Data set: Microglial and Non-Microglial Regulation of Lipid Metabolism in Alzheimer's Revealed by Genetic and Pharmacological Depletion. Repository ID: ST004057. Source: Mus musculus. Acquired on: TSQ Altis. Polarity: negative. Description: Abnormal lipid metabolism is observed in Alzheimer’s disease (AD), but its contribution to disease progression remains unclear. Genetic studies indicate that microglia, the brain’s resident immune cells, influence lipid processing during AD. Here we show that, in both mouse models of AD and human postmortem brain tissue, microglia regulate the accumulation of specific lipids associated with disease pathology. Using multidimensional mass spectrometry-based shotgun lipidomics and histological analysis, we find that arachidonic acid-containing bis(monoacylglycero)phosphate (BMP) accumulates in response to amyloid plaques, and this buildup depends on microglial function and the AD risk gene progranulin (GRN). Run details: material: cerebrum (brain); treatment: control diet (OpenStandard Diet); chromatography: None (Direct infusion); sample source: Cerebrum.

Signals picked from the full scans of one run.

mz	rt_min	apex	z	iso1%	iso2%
741.9	0.68	5.0e4	-	-	-
718.0	0.68	5.0e4	-	-	-
991.2	0.68	4.6e4	-	-	-
771.6	0.68	4.5e4	-	-	-
603.4	0.68	4.5e4	-	-	-
986.4	0.68	4.4e4	-	-	-
641.9	0.68	3.9e4	-	-	-
903.2	0.68	3.7e4	-	-	-
913.0	0.68	3.3e4	-	-	-
924.7	0.68	3.2e4	-	-	-
936.3	0.68	3.2e4	-	-	-
912.2	0.68	3.1e4	-	-	-
852.1	0.68	2.9e4	-	-	-
923.5	0.68	2.8e4	-	-	-
819.8	0.69	6.9e4	-	-	-
839.5	0.69	5.9e4	-	-	-
918.4	0.69	4.8e4	-	-	-
641.0	0.69	4.4e4	-	-	-
674.0	0.69	4.4e4	-	-	-
695.9	0.69	4.4e4	-	-	-
927.4	0.69	4.4e4	-	-	-
682.5	0.69	4.2e4	-	-	-
664.2	0.69	4.1e4	-	-	-
646.5	0.69	4.1e4	-	-	-
808.1	0.69	3.8e4	-	-	-
933.4	0.69	3.5e4	-	-	-
975.6	0.69	3.3e4	-	-	-
737.7	0.69	3.3e4	-	-	-
955.3	0.69	3.3e4	-	-	-
830.9	0.69	3.2e4	-	-	-
947.9	0.69	3.1e4	1	82	-
981.4	0.69	3.0e4	-	-	-
872.9	0.69	2.9e4	-	-	-
999.5	0.69	2.9e4	-	-	-
727.2	0.71	7.8e4	-	-	-
709.7	0.71	6.1e4	-	-	-
681.4	0.71	5.1e4	-	-	-
952.8	0.71	5.0e4	-	-	-
648.0	0.71	4.9e4	-	-	-
868.6	0.71	4.7e4	-	-	-
610.0	0.71	4.5e4	-	-	-
971.4	0.71	4.5e4	-	-	-
798.6	0.71	4.4e4	-	-	-
803.2	0.71	3.9e4	-	-	-
923.1	0.71	3.5e4	-	-	-
979.8	0.71	3.4e4	-	-	-
960.6	0.71	3.4e4	-	-	-
915.3	0.71	3.2e4	-	-	-
826.2	0.71	2.8e4	-	-	-
777.5	0.72	7.5e4	-	-	-
714.1	0.72	4.9e4	-	-	-
781.4	0.72	4.4e4	-	-	-
826.9	0.72	4.3e4	-	-	-
759.8	0.72	4.2e4	-	-	-
667.4	0.72	4.1e4	-	-	-
995.6	0.72	3.8e4	-	-	-
964.8	0.72	3.7e4	-	-	-
904.9	0.72	3.6e4	-	-	-
605.5	0.72	3.6e4	-	-	-
914.2	0.72	3.3e4	-	-	-
879.3	0.72	3.2e4	-	-	-
602.8	0.73	6.9e4	-	-	-
720.1	0.73	6.0e4	-	-	-
694.2	0.73	5.5e4	-	-	-
740.8	0.73	5.1e4	-	-	-
691.3	0.73	5.0e4	-	-	-
906.6	0.73	4.5e4	-	-	-
690.0	0.73	4.1e4	-	-	-
697.5	0.73	3.7e4	-	-	-
859.1	0.73	3.5e4	-	-	-
606.3	0.73	3.4e4	-	-	-
924.2	0.73	3.4e4	-	-	-
945.8	0.73	3.0e4	-	-	-
948.5	0.73	2.7e4	-	-	-
713.5	0.75	4.6e4	-	-	-
938.9	0.75	4.5e4	-	-	-
827.5	0.75	3.9e4	1	78	-
935.3	0.75	3.4e4	-	-	-
910.9	0.75	3.2e4	-	-	-
961.7	0.75	3.1e4	-	-	-
914.9	0.75	3.0e4	-	-	-
957.1	0.75	2.4e4	-	-	-
990.6	0.75	2.0e4	-	-	-
772.1	0.76	6.2e4	-	-	-
874.7	0.76	4.9e4	-	-	-
752.2	0.76	4.8e4	-	-	-
817.2	0.76	4.2e4	-	-	-
652.7	0.76	4.1e4	-	-	-
991.8	0.76	4.1e4	-	-	-
853.3	0.76	3.8e4	-	-	-
860.0	0.76	3.5e4	-	-	-
974.0	0.76	3.3e4	-	-	-
657.9	0.78	5.3e4	-	-	-
601.8	0.78	5.0e4	-	-	-
823.3	0.78	4.6e4	-	-	-
877.1	0.78	4.3e4	-	-	-
896.3	0.78	4.0e4	1	73	-
968.3	0.78	3.8e4	-	-	-
786.1	0.78	3.7e4	-	-	-
782.3	0.78	2.9e4	-	-	-
